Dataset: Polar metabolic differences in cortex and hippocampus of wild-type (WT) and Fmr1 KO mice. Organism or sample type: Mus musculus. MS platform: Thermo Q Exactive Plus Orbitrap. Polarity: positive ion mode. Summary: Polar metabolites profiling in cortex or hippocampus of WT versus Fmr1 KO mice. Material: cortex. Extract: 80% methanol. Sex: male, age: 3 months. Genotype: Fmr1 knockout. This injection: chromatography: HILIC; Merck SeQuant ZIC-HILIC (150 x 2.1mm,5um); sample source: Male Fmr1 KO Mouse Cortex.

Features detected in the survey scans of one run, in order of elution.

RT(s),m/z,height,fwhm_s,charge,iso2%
376,192.050,1.4e5,58,-,-
376,600.236,1.2e5,7,-,-
376,267.155,1.2e5,36,-,-
376,117.103,7.2e4,30,-,-
377,170.970,2.6e5,22,-,-
377,261.144,1.5e5,32,-,-
377,352.124,1.1e5,25,-,-
377,286.996,1.0e5,19,-,-
377,295.129,1.0e5,16,-,-
377,882.891,7.8e4,13,-,-
377,142.123,6.2e4,9,-,-
379,111.056,4.3e5,22,-,-
379,143.154,6.8e4,19,-,-
380,188.128,5.0e5,23,-,-
380,714.422,2.5e5,7,-,-
380,232.094,2.1e5,19,-,-
380,160.061,1.9e5,22,-,-
380,112.048,1.5e5,7,-,-
380,120.066,1.1e5,27,-,-
380,843.795,7.5e4,16,-,-
382,786.164,2.9e5,33,-,-
382,74.024,2.5e5,17,-,-
382,265.014,2.0e5,16,-,-
382,188.092,1.2e5,27,-,-
382,749.993,1.1e5,12,-,-
382,316.103,7.9e4,16,-,-
382,186.944,7.9e4,10,-,-
382,316.285,7.4e4,14,-,-
382,789.627,6.8e4,9,-,-
383,119.086,5.7e5,46,-,-
383,191.103,1.9e5,23,-,-
383,600.318,1.3e5,13,-,-
383,245.077,9.3e4,12,-,-
383,83.050,7.5e4,19,-,-
383,173.092,5.4e4,10,-,-
385,194.118,5.2e5,132,-,-
385,156.042,1.4e5,17,-,-
385,91.030,9.4e4,26,-,-
385,89.071,8.8e4,23,-,-
385,428.261,7.2e4,16,-,-
385,439.101,5.5e4,6,-,-
386,187.108,3.2e5,32,-,-
386,750.143,1.9e5,6,-,-
386,196.097,1.6e5,25,-,-
386,714.613,1.5e5,20,-,-
386,480.256,1.1e5,19,-,-
386,90.055,8.7e4,32,-,-
386,280.162,7.9e4,38,-,-
386,203.103,7.5e4,13,-,-
388,260.197,6.4e5,23,1,-
388,168.066,2.3e5,39,-,-
388,253.082,2.2e5,26,-,-
388,217.118,1.6e5,29,-,-
388,212.085,1.3e5,51,-,-
388,114.128,1.1e5,19,-,-
388,156.158,9.2e4,9,-,-
388,167.154,8.4e4,27,-,-
388,146.027,7.1e4,29,-,-
389,267.059,4.7e5,16,-,-
389,246.095,4.4e5,22,-,-
389,217.155,3.9e5,19,-,-
389,217.068,3.7e5,16,-,-
389,194.048,2.3e5,36,-,-
391,176.128,2.2e5,27,-,-
391,96.045,1.6e5,42,-,-
391,156.077,1.2e5,29,-,-
391,262.069,1.0e5,17,-,-
392,118.082,1.5e5,17,-,-
392,128.954,8.1e4,16,-,-
393,126.055,4.7e5,30,-,-
393,260.053,3.0e5,20,-,-
393,310.176,2.8e5,40,-,-
393,227.114,2.2e5,30,-,-
393,205.090,1.9e5,35,-,-
393,830.659,1.8e5,16,-,-
393,140.126,1.4e5,124,-,-
393,270.145,1.1e5,30,-,-
393,902.890,1.0e5,9,-,-
393,110.072,8.9e4,28,-,-
393,120.091,8.4e4,22,-,-
393,280.150,6.2e4,7,-,-
395,158.045,5.1e5,22,-,-
395,257.074,2.9e5,14,-,-
395,197.053,2.1e5,14,-,-
395,174.039,1.7e5,30,-,-
395,273.048,1.2e5,16,-,-
395,88.040,1.1e5,19,-,-
395,167.076,1.0e5,14,-,-
395,171.090,8.7e4,12,-,-
395,111.044,8.6e4,53,-,-
395,193.095,5.8e4,7,-,-
395,808.144,5.5e4,10,-,-
396,749.894,2.2e5,17,-,-
396,787.167,1.0e5,30,-,-
396,178.036,7.5e4,10,-,-
398,210.196,3.1e5,184,-,-
398,162.050,1.7e5,16,-,-
398,153.041,1.5e5,20,-,-
398,902.714,1.5e5,16,-,-
398,175.023,1.4e5,13,-,-
398,457.112,1.4e5,22,-,-
398,257.124,8.2e4,23,-,-
399,127.050,2.7e5,16,-,-
399,714.090,1.3e5,19,-,-
399,746.385,1.1e5,10,-,-
399,235.081,8.4e4,14,-,-
401,681.950,3.5e5,12,-,-
401,215.139,2.7e5,30,-,-
401,133.061,8.1e4,17,-,-
402,116.065,2.5e5,25,-,-
402,902.626,2.2e5,7,-,-
404,714.424,2.2e5,16,-,-
404,789.361,1.1e5,16,-,-
405,682.087,3.5e5,6,-,-
405,279.093,2.3e5,19,-,-
405,240.109,2.1e5,33,-,-
405,639.973,1.2e5,14,-,-
405,139.016,1.0e5,13,-,-
405,276.144,8.7e4,7,-,-
405,171.138,7.8e4,9,-,-
406,625.163,4.9e5,12,-,-
406,189.073,3.7e5,23,-,-
406,116.058,2.2e5,20,-,-
406,689.201,1.8e5,19,-,-
406,437.175,1.2e5,23,-,-
406,132.089,8.2e4,6,-,-
408,652.431,5.7e5,12,-,-
408,90.092,4.8e5,26,-,-
408,749.943,3.7e5,16,-,-
408,625.080,3.4e5,12,-,-
408,625.122,3.2e5,10,-,-
408,116.063,2.1e5,13,-,-
408,290.160,1.3e5,20,-,-
408,98.060,1.1e5,17,-,-
408,242.151,8.5e4,12,-,-
409,681.858,5.3e5,9,-,-
409,681.995,5.2e5,16,-,-
409,789.518,3.1e5,12,-,-
409,714.182,3.1e5,7,3,-
409,714.563,1.9e5,14,-,-
409,328.063,1.8e5,23,-,-
409,688.971,1.7e5,19,-,-
409,830.740,1.4e5,25,-,-
411,714.375,4.0e5,22,-,-
411,153.054,2.5e5,20,-,-
411,652.562,2.3e5,12,-,-
411,135.030,2.2e5,22,-,-
411,750.144,1.9e5,14,-,-
411,652.082,1.9e5,17,-,-
411,131.118,1.3e5,68,-,-
412,652.256,5.9e5,13,-,-
412,714.280,3.7e5,7,-,-
412,138.055,3.5e5,48,-,-
412,682.222,2.1e5,17,-,-
412,652.125,1.9e5,17,-,-
412,160.035,1.4e5,16,-,-
414,117.068,5.1e5,20,-,-
414,652.300,4.8e5,20,-,-
414,750.091,3.8e5,6,-,-
414,749.993,3.4e5,20,-,-
414,116.076,3.3e5,17,-,-
414,273.108,2.0e5,26,-,-
414,242.125,1.2e5,12,-,-
415,682.086,4.8e5,16,-,-
415,247.165,3.5e5,22,-,-
415,750.244,2.6e5,12,-,-
415,324.053,2.2e5,23,-,-
415,833.327,1.9e5,12,-,-
415,117.077,1.6e5,20,-,-
415,219.098,1.6e5,30,-,-
415,327.158,1.4e5,20,-,-
415,126.103,1.2e5,14,-,-
417,714.328,5.0e5,9,-,-
417,163.053,4.4e5,22,-,-
417,600.237,3.4e5,7,-,-
417,184.181,3.1e5,158,-,-
417,625.203,2.8e5,16,-,-
417,374.240,2.3e5,23,-,-
417,689.433,1.8e5,13,-,-
417,213.094,1.1e5,13,-,-
418,681.904,6.0e5,9,-,-
418,625.288,4.0e5,9,-,-
418,750.194,2.4e5,20,-,-
418,112.112,1.9e5,88,-,-
419,90.055,1.0e5,13,-,-
421,652.213,4.6e5,14,-,-
421,625.036,4.1e5,13,-,-
421,118.123,1.3e5,20,-,-
422,118.065,4.4e5,19,-,-
422,137.060,1.7e5,10,-,-
424,134.081,5.4e5,16,-,-
424,226.045,4.9e5,19,-,-
424,652.386,4.7e5,20,-,-
424,682.041,4.4e5,19,-,-
424,203.223,4.3e5,52,-,-
424,243.095,2.8e5,20,-,-
424,121.065,2.8e5,19,-,-
424,746.383,2.4e5,9,-,-
424,204.063,2.1e5,13,-,-
424,350.101,1.9e5,29,-,-
424,82.014,1.6e5,91,-,-
424,115.087,1.2e5,7,-,-
424,88.077,1.1e5,14,-,-
425,689.126,5.1e5,11,-,-
425,369.213,2.5e5,24,-,-
425,865.182,2.5e5,7,-,-
425,107.049,2.1e5,16,-,-
425,279.101,1.9e5,24,-,-
425,120.053,1.5e5,19,-,-
427,625.121,4.1e5,9,-,-
428,100.076,6.0e5,20,-,-
428,136.022,4.8e5,431,-,-
428,246.145,3.2e5,22,-,-
428,689.047,2.8e5,26,-,-
428,85.029,2.5e5,22,-,-
428,162.087,2.3e5,24,-,-
428,171.100,1.3e5,10,-,-
429,153.041,2.4e5,19,-,-
429,132.089,1.4e5,13,-,-
431,652.255,3.2e5,19,-,-
431,101.060,2.7e5,27,-,-
431,407.110,2.0e5,19,-,-
431,151.097,1.4e5,52,-,-
432,146.111,4.5e5,19,-,-
432,123.041,3.2e5,84,-,-
432,150.027,1.5e5,43,-,-
434,681.902,5.0e5,10,-,-
434,596.216,1.7e5,16,-,-
434,97.992,1.2e5,30,-,-
435,162.095,6.2e5,17,-,-
435,162.046,4.6e5,14,-,-
435,147.115,2.5e5,23,-,-
435,749.993,2.4e5,14,-,-
435,129.139,2.4e5,58,-,-
435,133.080,1.9e5,34,-,-
435,249.108,1.6e5,13,-,-
435,140.126,1.5e5,39,-,-
435,91.029,1.2e5,10,-,-
437,162.181,4.3e5,16,-,-
437,144.102,3.9e5,17,-,-
437,681.949,3.2e5,13,-,-
437,98.097,1.9e5,127,-,-
437,237.164,1.5e5,33,-,-
437,102.128,1.5e5,40,-,-
438,162.135,5.6e5,17,-,-
438,652.386,2.3e5,10,-,-
438,213.063,2.1e5,22,-,-
438,947.696,2.0e5,10,-,-
438,131.118,1.2e5,52,-,-
438,597.079,1.2e5,17,-,-
438,128.954,1.1e5,32,-,-
439,119.086,5.7e5,11,-,-
439,112.076,5.5e5,17,-,-
439,244.129,3.2e5,22,-,-
439,248.124,1.1e5,13,-,-
441,146.112,3.7e5,11,-,-
441,130.086,1.7e5,30,-,-
441,243.109,1.6e5,29,-,-
441,307.096,1.6e5,7,-,-
441,280.162,1.2e5,26,-,-
442,203.139,5.2e5,30,-,-
442,625.204,4.1e5,7,-,-
442,233.063,1.6e5,23,-,-
442,147.022,1.1e5,14,-,-
444,246.181,2.3e5,16,-,-
444,714.184,1.9e5,7,-,-
444,195.123,1.9e5,39,-,-
444,247.129,1.8e5,19,-,-
444,214.099,1.3e5,27,-,-
444,159.149,1.1e5,23,-,-
444,96.045,9.2e4,19,-,-
445,596.076,4.6e5,23,-,-
445,750.092,1.5e5,19,-,-
445,652.476,1.2e5,10,-,-
445,291.021,9.4e4,12,-,-
445,158.165,8.4e4,17,-,-
447,144.982,6.4e5,6,-,-
447,119.086,5.5e5,7,-,-
447,472.240,2.8e5,19,-,-
447,203.053,2.6e5,23,-,-
447,146.980,2.3e5,10,-,-
447,798.711,2.1e5,9,-,-
447,183.186,1.5e5,12,-,-
447,94.066,1.1e5,17,-,-
447,330.073,1.0e5,16,-,-
447,171.138,9.0e4,16,-,-
447,334.140,7.9e4,10,-,-
447,112.051,7.7e4,7,-,-
448,279.119,3.1e5,20,-,-
448,344.091,3.0e5,17,-,-
448,865.310,2.3e5,9,-,-
448,902.933,2.2e5,15,-,-
448,625.079,1.6e5,15,-,-
448,669.680,1.2e5,16,-,-
448,206.102,1.1e5,13,-,-
448,105.074,1.1e5,20,-,-
448,814.237,9.5e4,13,-,-
448,204.098,8.7e4,12,-,-
450,943.700,2.5e5,6,-,-
450,298.097,8.8e4,15,-,-
451,87.092,2.0e5,125,-,-
451,284.197,2.0e5,43,-,-
451,173.021,1.9e5,17,-,-
451,912.450,1.4e5,25,-,-
451,330.129,9.0e4,9,-,-
451,140.011,8.2e4,10,-,-
451,292.115,7.3e4,7,-,-
452,176.092,6.4e5,17,-,-
452,269.039,5.9e5,17,-,-
452,262.128,5.2e5,17,1,-
452,203.103,3.2e5,25,-,-
452,429.208,2.4e5,20,-,-
452,902.628,1.7e5,13,-,-
452,222.097,1.4e5,29,-,-
452,332.075,1.3e5,16,-,-
454,830.698,2.4e5,15,-,-
454,127.050,1.7e5,16,-,-
454,714.422,1.5e5,9,-,-
454,213.094,8.9e4,12,-,-
454,132.089,8.7e4,6,-,-
455,406.132,4.9e5,20,1,-
455,291.155,2.8e5,17,-,-
455,389.104,1.5e5,23,-,-
455,400.132,1.2e5,13,-,-
455,422.106,1.2e5,22,-,-
455,285.013,1.0e5,14,-,-
455,147.076,1.0e5,17,-,-
455,625.038,8.8e4,12,-,-
455,297.671,7.5e4,12,-,-
457,222.998,6.4e5,20,-,-
457,322.107,3.2e5,20,-,-
457,140.995,2.7e5,17,-,-
457,865.144,2.5e5,17,-,-
457,943.564,2.3e5,17,-,-
457,865.226,2.3e5,12,-,-
457,293.063,2.2e5,19,-,-
457,192.050,1.9e5,39,-,-
457,441.155,1.7e5,20,-,-
457,372.083,1.6e5,17,-,-
457,384.150,1.5e5,30,-,-
457,270.119,1.4e5,17,-,-
457,244.980,1.3e5,20,-,-
457,122.027,1.3e5,15,-,-
457,300.975,1.2e5,19,-,-
457,234.108,1.2e5,15,-,-
457,255.107,1.1e5,12,-,-
457,865.352,1.1e5,17,-,-
458,308.091,5.4e5,38,1,-
458,606.989,2.9e5,29,-,-
458,275.135,2.0e5,20,-,-
458,278.993,1.7e5,19,-,-
458,943.656,1.7e5,13,-,-
458,212.085,9.6e4,19,-,-
458,81.045,7.5e4,20,-,-
458,229.118,6.4e4,10,-,-
460,263.074,2.5e5,19,-,-
460,340.198,1.7e5,20,-,-
460,911.948,1.0e5,19,-,-
461,215.154,5.7e5,12,-,-
461,350.101,2.6e5,20,-,-
461,830.618,1.9e5,10,-,-
461,652.213,1.6e5,14,-,-
461,378.150,1.1e5,12,-,-
461,351.158,9.3e4,13,-,-
463,176.128,6.1e5,19,-,-
463,606.655,3.9e5,19,-,-
463,688.894,3.1e5,14,-,-
463,402.094,2.8e5,13,-,-
463,314.084,2.6e5,14,-,-
463,988.497,2.6e5,10,-,-
463,607.323,2.3e5,22,-,-
463,830.778,2.1e5,12,-,-
463,330.058,1.1e5,9,-,-
463,988.828,1.0e5,14,-,-
464,349.117,4.8e5,20,-,-
464,830.657,3.2e5,10,-,-
464,260.172,1.4e5,14,-,-
466,219.098,5.9e5,17,-,-
466,943.838,4.1e5,14,-,-
466,688.114,3.6e5,17,-,-
466,902.888,3.5e5,14,-,-
466,902.977,3.1e5,9,-,-
466,128.071,2.0e5,22,-,-
466,187.108,1.9e5,16,-,-
466,798.593,1.9e5,16,-,-
466,337.160,1.4e5,13,-,-
466,279.093,1.4e5,25,-,-
467,174.076,6.0e5,16,-,-
467,362.101,4.1e5,19,-,-
467,902.583,2.7e5,12,-,-
467,682.041,2.4e5,9,-,-
468,276.191,3.8e5,13,-,-
468,247.140,3.4e5,14,-,-
468,290.134,2.4e5,16,-,-
468,641.201,1.3e5,9,-,-
468,814.416,1.3e5,13,-,-
470,119.090,5.0e5,36,-,-
470,325.056,3.6e5,17,-,-
470,296.066,2.8e5,14,-,-
470,252.144,2.5e5,20,-,-
